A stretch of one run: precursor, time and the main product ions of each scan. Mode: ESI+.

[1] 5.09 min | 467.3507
# other peaks
317.1329, 333.1811, 336.1820, 351.1951, 381.1837, 393.2537, 401.2029, 421.2365, 424.1762, 431.2148, 438.2384, 439.1812, 447.2123, 451.1634
# main peaks
261.1676, 335.1307, 419.2208, 420.2245, 423.1846, 437.2472, 449.2111, 450.2459

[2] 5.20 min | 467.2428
# other peaks
333.1921, 351.2173, 381.2195, 401.1964, 408.1307, 421.1610, 424.2217, 435.1608, 438.2404, 447.1214, 448.1592, 451.1208
# main peaks
245.0156, 261.1234, 335.1511, 419.2001, 420.2184, 423.1749, 431.1854, 437.2063, 449.2199, 450.2232

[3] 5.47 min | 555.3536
# other peaks
295.1205, 329.0254, 343.0222, 383.2671, 397.1227, 409.1331, 461.1595, 474.1007, 478.1375, 512.0449, 526.0748
# main peaks
491.1174, 493.2346, 494.1067, 511.2163, 517.9605, 518.1867, 519.1122, 536.1650, 537.1934, 538.1019, 539.1683

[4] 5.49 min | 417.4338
# other peaks
161.0716, 217.0469, 231.1420, 235.1745, 247.0758, 261.1090, 289.1242, 335.1451, 345.1153, 353.2540, 363.1785, 367.0716, 371.2974, 380.1699, 382.2087, 387.1098, 398.1117, 400.1827, 407.6658
# main peaks
381.2127, 399.1646, 401.1881

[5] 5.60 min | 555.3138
# other peaks
258.8038, 437.0049, 524.1692
# main peaks
329.1734, 357.0944, 383.1157, 433.0853, 471.1252, 485.0759, 491.1914, 491.9791, 493.4621, 510.0426, 511.1912, 512.1925, 536.1006, 537.1588, 537.6426, 537.9600, 538.7022, 545.7552, 547.1599

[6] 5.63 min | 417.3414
# other peaks
217.1203, 255.1064, 263.0771, 279.0606, 319.0357, 331.1690, 335.1573, 353.1238, 357.0687, 362.1472, 382.2170, 387.0857, 398.3286, 400.0895, 407.7038, 408.1995
# main peaks
363.1774, 381.1792, 398.1315, 399.1521, 400.3152, 401.1612

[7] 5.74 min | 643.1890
# other peaks
493.2046, 624.7145
# main peaks
385.1359, 480.9625, 518.0886, 537.2916, 539.0604, 545.0472, 555.2313, 556.2323, 578.9391, 581.1495, 595.7286, 599.1925, 605.0925, 606.0619, 607.2040, 619.2406, 623.1362, 624.2616, 625.1370, 626.1729

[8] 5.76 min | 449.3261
# other peaks
262.1312, 333.1853, 345.1827, 361.1611, 387.0759, 388.2185, 401.1851, 402.2315, 403.2073, 406.1624, 411.2195, 417.2326, 421.1746, 429.2505, 430.1620, 433.1786
# main peaks
261.1443, 405.1989, 419.1834, 420.1582, 431.1799, 432.1754

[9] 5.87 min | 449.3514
# other peaks
235.1765, 261.1078, 333.1352, 341.2175, 345.1808, 359.2381, 364.1712, 389.2674, 393.2219, 401.2301, 403.1065, 405.1565, 406.1709, 413.0891, 415.2527, 421.1720, 432.1739, 433.1411
# main peaks
363.1851, 419.2039, 420.2122, 431.1853

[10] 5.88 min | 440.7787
# other peaks
263.0388, 269.1766, 283.1890, 311.0846, 313.1304, 323.1173, 328.1404, 362.1304, 363.1954, 367.1280, 379.2012, 380.1679, 381.1824, 385.1848, 403.2099, 404.1933, 405.1740, 422.3536, 424.1802
# main peaks
421.2089, 422.1690, 423.2484

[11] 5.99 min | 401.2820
# other peaks
159.1590, 187.2141, 201.1778, 213.1576, 215.1946, 231.1701, 253.1899, 265.1905, 301.1381, 319.1916, 323.1782, 335.1914, 337.2632, 347.2446, 353.2198, 355.2574, 366.2452, 381.1805, 382.2539
# main peaks
365.2280, 383.1931, 384.2228

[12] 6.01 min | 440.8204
# other peaks
189.0199, 265.1832, 266.1124, 283.1071, 293.1477, 309.1662, 311.1515, 339.0857, 341.2031, 351.1619, 363.1905, 379.1994, 381.2079, 393.2066, 403.2623, 405.2032, 409.2063, 411.1609
# main peaks
421.2008, 422.2385, 423.1911, 424.1197

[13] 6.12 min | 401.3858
# other peaks
173.1765, 185.1553, 187.1025, 199.1011, 201.1262, 221.0985, 231.1070, 235.1239, 239.0776, 265.1871, 295.2068, 323.2309, 337.1982, 338.2167, 343.1884, 347.2270, 353.2248, 355.2197, 366.2056
# main peaks
365.1812, 383.2064, 384.2354

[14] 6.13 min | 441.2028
# other peaks
225.0485, 281.0931, 293.0618, 307.1239, 311.1830, 313.2237, 335.1683, 343.0951, 351.1738, 352.1043, 353.0862, 363.1842, 364.2237, 395.2570, 399.1350, 403.1222, 405.2119
# main peaks
381.1969, 421.2112, 422.2800, 423.1836, 424.2274

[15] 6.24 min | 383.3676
# other peaks
159.1497, 215.1427, 227.1498, 229.0966, 235.0392, 241.2273, 251.0750, 283.1400, 307.2160, 309.2615, 317.0222, 319.2365, 323.0861, 336.2823, 355.2159, 363.9102, 366.1418
# main peaks
291.1891, 337.1636, 347.1765, 364.1729, 365.1774

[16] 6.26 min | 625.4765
# other peaks
364.0851, 423.1891, 442.2290, 460.1028, 461.2340, 463.2532, 467.0437, 490.1391, 560.8186, 567.2692, 574.4606, 597.1846, 598.2607, 604.6593, 606.1259, 607.1379, 608.0867, 608.3949, 609.2379
# main peaks
462.1679, 488.1004, 489.1125

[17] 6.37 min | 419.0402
# other peaks
187.1010, 201.0848, 217.1362, 227.1747, 243.0816, 249.1021, 263.1407, 289.1573, 319.1248, 323.2068, 337.2407, 347.1667, 363.2563, 371.2210, 381.2094, 384.2151, 400.2320, 402.1921
# main peaks
365.2333, 383.1936, 399.2426, 401.1939

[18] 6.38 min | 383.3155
# other peaks
145.0264, 163.1156, 199.1595, 201.0506, 211.0907, 213.0757, 215.1445, 241.1512, 273.1322, 279.1160, 289.1555, 309.2000, 319.2086, 329.1207, 335.1682, 337.1899, 347.2022, 353.2438, 363.1516, 364.1809, 366.2035
# main peaks
365.2217

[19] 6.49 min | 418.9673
# other peaks
199.0868, 201.1807, 233.1878, 255.1568, 279.1129, 335.1714, 337.1697, 347.1736, 353.1574, 355.2268, 363.1872, 373.1806, 382.1425, 384.2374, 387.1771, 400.2511, 402.1627
# main peaks
365.2244, 381.1982, 383.2224, 399.2307, 401.1927

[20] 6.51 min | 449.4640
# other peaks
235.1146, 243.0985, 363.1444, 372.0992, 388.1438, 389.1993, 390.1046, 391.2107, 395.2562, 407.1335, 413.1983, 430.2454, 432.0469, 432.2634, 433.1975
# main peaks
321.1008, 345.1923, 387.1810, 405.1681, 406.1980, 419.1980, 431.1894

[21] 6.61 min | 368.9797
# other peaks
121.1212, 147.1861, 161.1537, 171.1205, 201.0419, 215.0917, 225.0930, 229.1266, 253.1179, 259.1433, 275.1778, 277.1500, 293.2051, 311.1878, 321.2104, 323.2272, 331.1401, 333.2125, 339.2025, 352.2357
# main peaks
349.2117, 351.2271

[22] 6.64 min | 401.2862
# other peaks
171.1614, 191.1441, 195.0945, 215.0883, 271.1055, 273.1606, 279.1336, 281.1619, 283.1185, 291.1040, 309.1856, 310.0836, 313.1924, 317.1830, 337.1794, 355.1584, 364.1830, 384.2101
# main peaks
365.2225, 381.2257, 382.1873, 383.2411

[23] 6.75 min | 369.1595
# other peaks
145.1320, 167.9604, 169.1581, 189.1320, 199.1587, 201.1218, 215.1188, 239.1137, 243.2097, 255.1188, 257.0579, 257.2156, 277.1612, 309.1780, 321.1227, 323.2247, 352.1943
# main peaks
275.2054, 293.1615, 349.2010, 350.1096, 351.1864

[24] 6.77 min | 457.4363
# other peaks
265.2331, 283.1474, 301.1396, 311.1274, 353.2415, 357.1206, 361.1504, 397.1707, 402.0299, 403.1410, 429.1472, 430.1290
# main peaks
363.1963, 381.1877, 399.2007, 411.1982, 421.2531, 423.2310, 438.2028, 439.2431, 440.2292, 441.2619

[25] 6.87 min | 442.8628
# other peaks
175.0771, 213.0953, 285.1505, 287.1500, 297.2526, 313.1648, 319.2596, 325.2260, 337.1937, 347.1743, 355.2203, 366.2354, 371.1999, 384.1856, 405.2527, 407.1870, 424.1932, 426.2253
# main peaks
365.2070, 383.2229, 423.2162, 425.2284

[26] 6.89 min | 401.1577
# other peaks
201.1221, 209.0326, 213.1035, 229.1343, 255.1191, 265.2657, 289.1078, 317.1644, 333.2786, 335.2158, 339.1850, 347.2173, 354.2659, 355.3195, 363.1801, 371.2415, 382.2761, 384.2183
# main peaks
353.2085, 365.1956, 381.2004, 383.2143

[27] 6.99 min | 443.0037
# other peaks
213.1667, 255.1419, 257.1285, 267.1798, 269.1216, 273.1326, 283.0963, 285.1835, 301.0568, 325.1863, 337.2628, 347.1990, 353.1650, 355.2313, 384.1991, 423.2430, 424.2150, 426.1581
# main peaks
365.2190, 366.2562, 383.2132, 425.1973

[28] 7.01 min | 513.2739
# other peaks
317.1052, 318.1069, 329.1325, 331.0966, 373.0693, 388.1801, 389.1892, 403.2401, 427.2960, 429.2517, 443.1782, 444.2021, 445.1341, 455.2311, 456.0480, 479.1851, 494.1296, 496.2286, 497.1966, 511.2505
# main peaks
387.1428, 495.2024

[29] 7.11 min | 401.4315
# other peaks
159.0679, 213.0744, 239.1209, 243.1629, 247.0841, 253.1609, 257.1255, 261.1463, 275.1372, 289.1388, 307.1995, 317.2380, 319.2821, 335.1931, 337.2553, 347.2089, 353.3441, 366.2694, 385.1649
# main peaks
365.1904, 383.2480, 384.2165

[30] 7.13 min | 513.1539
# other peaks
357.1419, 369.1225, 385.1309, 388.1476, 404.0763, 427.2259, 437.2581, 443.2205, 449.0461, 454.1516, 469.2317, 485.2515
# main peaks
387.1720, 403.2410, 453.1737, 455.2087, 493.1822, 494.2063, 495.1735, 496.2887, 497.2681, 511.2151

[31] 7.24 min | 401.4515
# other peaks
145.1055, 161.1491, 201.1125, 213.1020, 227.0806, 239.1076, 253.1192, 259.1360, 275.0814, 291.1619, 335.1494, 337.1944, 341.2112, 347.1875, 353.2190, 355.1218, 371.1759, 382.2379, 384.2471, 385.3903
# main peaks
365.1921, 383.1784

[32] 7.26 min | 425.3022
# other peaks
201.0919, 265.1372, 281.1813, 283.1364, 295.1329, 305.1414, 309.1879, 313.2059, 337.1828, 348.1872, 355.1874, 366.2081, 383.2171, 387.2512, 389.2125, 395.2484, 406.2718, 408.2026
# main peaks
347.1857, 365.2081, 405.1978, 407.2232

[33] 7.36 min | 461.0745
# other peaks
301.1136, 319.1804, 320.1593, 337.2413, 347.1697, 355.2697, 365.2605, 366.2235, 381.1932, 384.2387, 399.2695, 423.2465, 425.2597, 426.2828, 441.2688, 442.2653, 444.1914, 445.2358
# main peaks
383.2775, 401.2362, 402.2159, 443.2152

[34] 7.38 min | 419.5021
# other peaks
187.0350, 201.0522, 211.0926, 241.9906, 279.1093, 280.8971, 305.1502, 319.1692, 320.2610, 325.1884, 333.1649, 347.1994, 355.2202, 357.1467, 365.2402, 366.1214, 384.3006, 400.1548, 402.1715, 410.1179
# main peaks
383.1959, 401.2055

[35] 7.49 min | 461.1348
# other peaks
327.1089, 363.2388, 365.2324, 371.1929, 382.2114, 384.1761, 402.2210, 405.1693, 406.1591, 424.1898, 426.2426
# main peaks
381.2136, 383.1925, 399.2290, 400.2368, 401.2062, 423.2124, 441.2238, 442.2474, 443.2256, 444.2107, 445.2213

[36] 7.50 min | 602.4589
# other peaks
287.1974, 310.1994, 332.2050, 401.2265, 409.2410, 415.2530, 446.2574, 462.2636, 469.3246, 485.2574, 489.2702, 504.2546, 513.2397, 530.2858, 531.2687, 584.2178, 599.2379, 600.1771
# main peaks
400.2610, 461.2865, 574.2964, 575.2620

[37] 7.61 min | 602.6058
# other peaks
287.1456, 301.1954, 347.1602, 373.1464, 401.2199, 429.2320, 430.2096, 446.2280, 461.3015, 472.3373, 475.2448, 476.3294, 504.2379, 506.1891, 513.2607, 530.2273, 576.2526, 584.2404
# main peaks
346.1721, 400.2349, 574.3076, 575.2653

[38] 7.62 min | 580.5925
# other peaks
198.7924, 199.1260, 368.2186, 382.1395, 424.3038, 440.2890, 453.3167, 469.2343, 482.2896, 483.1321, 495.2458, 505.1304, 535.3004, 536.2068, 537.2483, 562.2471
# main peaks
439.2383, 467.2620, 468.2575, 481.2368, 552.3154, 553.2985

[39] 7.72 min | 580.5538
# other peaks
355.2076, 364.2239, 383.2023, 425.1861, 426.2461, 438.1967, 439.2841, 454.1923, 466.2466, 468.2399, 482.2833, 536.3616, 561.2278, 562.2997, 563.2461
# main peaks
354.2060, 382.2213, 453.2218, 467.2375, 481.2408, 552.2810, 553.2970

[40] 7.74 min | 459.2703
# other peaks
283.1061, 317.0710, 353.1935, 381.1692, 395.2198, 396.1545, 397.1534, 398.2226, 399.1973, 401.2059, 403.2431, 413.2323, 422.2542, 423.2776, 424.2802, 429.2169, 443.2330
# main peaks
421.2430, 439.2586, 440.2094, 441.2266, 442.2277

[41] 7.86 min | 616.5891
# other peaks
301.1976, 310.1705, 346.2267, 347.1746, 373.1365, 415.3067, 423.2775, 429.2261, 460.2626, 476.2785, 483.3474, 503.2612, 518.2675, 520.2878, 527.2805, 544.3015, 545.2828, 590.3164
# main peaks
414.2867, 475.2898, 588.3111, 589.3004

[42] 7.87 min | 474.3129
# other peaks
262.0832, 340.1670, 341.0930, 395.1872, 400.0875, 413.1873, 421.1794, 422.3041, 439.1924, 443.2466, 448.2687, 456.2830, 463.9149
# main peaks
327.1606, 402.1772, 403.2275, 416.1151, 418.1484, 419.1903, 420.1536, 455.1732, 457.2239

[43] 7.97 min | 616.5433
# other peaks
287.2098, 301.1954, 310.1606, 333.1406, 346.2353, 347.1518, 423.2463, 429.2699, 460.2974, 461.2097, 475.2475, 476.2089, 486.2258, 513.2307, 518.2443, 520.2546, 545.2805, 598.3140
# main peaks
414.2493, 544.2286, 588.3040, 589.2974

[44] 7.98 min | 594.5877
# other peaks
199.0889, 213.0710, 396.2271, 438.2523, 440.2474, 441.2084, 453.2776, 454.3284, 465.3904, 469.2265, 482.2449, 509.3052, 550.3201, 567.3127, 568.3103, 576.1868, 577.2363
# main peaks
439.2694, 467.2495, 468.2274, 481.2406, 566.3191

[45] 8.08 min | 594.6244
# other peaks
182.2086, 184.1753, 194.0845, 199.0605, 368.1573, 379.2758, 396.2084, 438.1214, 439.2918, 453.2830, 454.3410, 455.1859, 465.3060, 467.1752, 468.2671, 537.2930, 550.3494, 566.3086, 567.2525, 577.1995
# main peaks
481.2451, 482.2325

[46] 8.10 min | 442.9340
# other peaks
165.0604, 295.1218, 301.1081, 317.1150, 347.1830, 348.2276, 365.3094, 380.1451, 395.1851, 399.2083, 400.1614, 406.2284, 407.2752, 408.2334, 425.8613
# main peaks
383.2584, 398.1852, 405.2303, 423.2173, 424.1661, 425.2091, 426.2149

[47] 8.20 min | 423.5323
# other peaks
281.1705, 283.0770, 337.1266, 363.2303, 367.2141, 377.2325, 385.2633
# main peaks
195.0822, 223.0220, 251.0935, 265.1219, 277.1160, 295.1066, 351.1160, 352.1157, 369.0724, 370.0670, 387.2537, 403.2599, 404.2409, 405.2586, 406.2123

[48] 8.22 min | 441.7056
# other peaks
265.1272, 269.1082, 281.0789, 283.1119, 299.0926, 300.1060, 335.1026, 353.1294, 357.1454, 363.1828, 365.1762, 381.2049, 383.1777, 395.2028, 398.2461, 399.2740, 406.2357, 425.2390
# main peaks
405.2369, 422.2706, 423.2748, 424.2266

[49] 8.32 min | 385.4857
# other peaks
159.1283, 161.2056, 163.1188, 185.1182, 189.1483, 199.0797, 201.1435, 203.1669, 213.1517, 215.1394, 219.1317, 231.0926, 235.1301, 241.1664, 249.1093, 311.2131, 321.1915, 337.2037, 339.2545, 368.2137
# main peaks
349.2331, 367.2264

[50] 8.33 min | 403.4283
# other peaks
175.0983, 177.1295, 185.0482, 187.0956, 189.1660, 191.2178, 201.0564, 207.1228, 215.1790, 233.0790, 259.1917, 275.1416, 289.1422, 327.1583, 339.2236, 350.1947, 355.1922, 368.2640, 386.2909
# main peaks
349.1999, 367.1947, 385.2136

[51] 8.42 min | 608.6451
# other peaks
212.8316, 213.0600, 368.2307, 378.1714, 396.1937, 439.2370, 452.1953, 454.2831, 480.1762, 483.1885, 495.3512, 564.3853, 580.3238, 581.3868
# main peaks
453.2762, 481.2393, 482.2672

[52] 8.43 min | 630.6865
# other peaks
234.0785, 301.1524, 324.1763, 347.2042, 358.2127, 373.1783, 400.2175, 412.2559, 419.2043, 443.1916, 446.1434, 456.2215, 475.2068, 532.2669, 534.2504, 541.2864, 559.2294, 604.3535
# main peaks
360.1880, 558.2961, 602.2953, 603.3048

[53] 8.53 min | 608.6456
# other peaks
212.8273, 213.1231, 325.1280, 368.3002, 378.1910, 396.1791, 452.2324, 454.2816, 455.2813, 465.1965, 481.8698, 483.2495, 523.2889, 564.3121, 580.3193, 581.2787
# main peaks
453.2978, 481.2727, 482.2406

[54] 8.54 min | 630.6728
# other peaks
234.1696, 301.1727, 324.1508, 358.2180, 361.2307, 373.2194, 400.2177, 412.2658, 419.1730, 437.2475, 443.2143, 446.1760, 456.2650, 475.2563, 532.2850, 534.2679, 559.2634
# main peaks
347.1282, 360.2295, 558.3086, 602.2770, 603.2904

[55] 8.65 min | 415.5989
# other peaks
115.0618, 117.0836, 120.1030, 127.0368, 133.0624, 144.9293, 151.0347, 199.1059, 247.0309, 251.1282, 258.9898, 277.0834, 278.0484, 279.0599, 296.0626, 342.2321, 370.2780, 396.2116, 397.1488, 398.1625
# main peaks
119.1049, 295.0379

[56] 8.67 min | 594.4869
# other peaks
349.1039, 368.2301, 396.1312, 439.2081, 467.2694, 469.1565, 482.2361, 521.1296, 522.2137, 538.2657, 557.1945, 558.2225, 559.3027, 560.2589, 566.3243, 567.3010, 576.3368, 576.7992
# main peaks
481.2924, 575.2240, 577.2394, 578.2368

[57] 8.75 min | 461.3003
# other peaks
267.1247, 312.1408, 329.1222, 366.1959, 402.2264, 407.1510, 415.1874, 424.1949, 426.2072, 441.2659, 442.1718, 445.1836
# main peaks
189.1705, 311.1452, 365.2109, 371.1970, 383.2149, 384.2350, 401.2318, 425.2326, 443.2386, 444.2272

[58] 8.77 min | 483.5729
# other peaks
152.8968, 234.1767, 276.9860, 302.9604, 305.0487, 383.2066, 410.1272, 425.2261, 429.4283, 447.3023, 464.1357
# main peaks
233.0609, 271.0808, 353.2823, 413.0883, 422.2426, 423.2357, 424.1488, 439.2154, 465.1875, 466.1887, 467.2247

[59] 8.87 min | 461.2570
# other peaks
184.1491, 311.2006, 365.2534, 372.1931, 384.2397, 398.2637, 400.2426, 405.2333, 406.2543, 408.1904, 414.1884, 423.2432, 424.2204, 425.2342
# main peaks
383.2064, 401.2390, 426.2483, 441.2032, 442.2462, 443.2352, 444.2308, 445.2472

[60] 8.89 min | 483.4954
# other peaks
159.0306, 207.0975, 297.0826, 339.2048, 404.2947, 409.4113, 410.2597, 411.3095, 425.1299, 427.2758, 439.2130, 447.2812, 448.1182, 449.1704, 450.1605, 464.3657
# main peaks
422.2351, 423.1577, 464.1960, 465.2708, 466.2073, 467.1439

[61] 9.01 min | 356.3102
# other peaks
145.0301, 159.0112, 166.0843, 177.1449, 191.1683, 213.9965, 217.0642, 230.1780, 242.2173, 284.1896, 285.1409, 286.2709, 287.0844, 297.1832, 298.1091, 309.2944, 321.1646, 326.1175, 337.2328, 338.3398, 339.1316
# main peaks
325.1403

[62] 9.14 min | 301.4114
# main peaks
142.0517, 147.0625, 147.9591, 201.0845, 213.2092, 218.9904, 223.9908, 231.2410, 242.1779, 243.0777, 255.1932, 256.1824, 260.2719, 266.3051, 270.3343, 282.1207, 282.9796, 283.2150, 284.1946, 285.0516, 285.2534, 298.8658

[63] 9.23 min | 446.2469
# other peaks
196.1453, 214.0699, 349.2413, 350.2419, 356.1653, 367.2583, 368.2197, 382.3128, 384.2691, 385.2318, 386.2601, 392.2322, 393.1844, 402.2641, 408.2466, 409.2501, 411.2664, 426.2757, 427.2612
# main peaks
410.2600, 428.2430, 429.2394

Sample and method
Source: Fungi
Mass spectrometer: amaZon X
Preparation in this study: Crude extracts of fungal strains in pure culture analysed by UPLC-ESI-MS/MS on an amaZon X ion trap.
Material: crude extract of pure fungal culture
Method: UPLC-ESI-MS/MS, amaZon X
Setting: root endosphere isolate
Data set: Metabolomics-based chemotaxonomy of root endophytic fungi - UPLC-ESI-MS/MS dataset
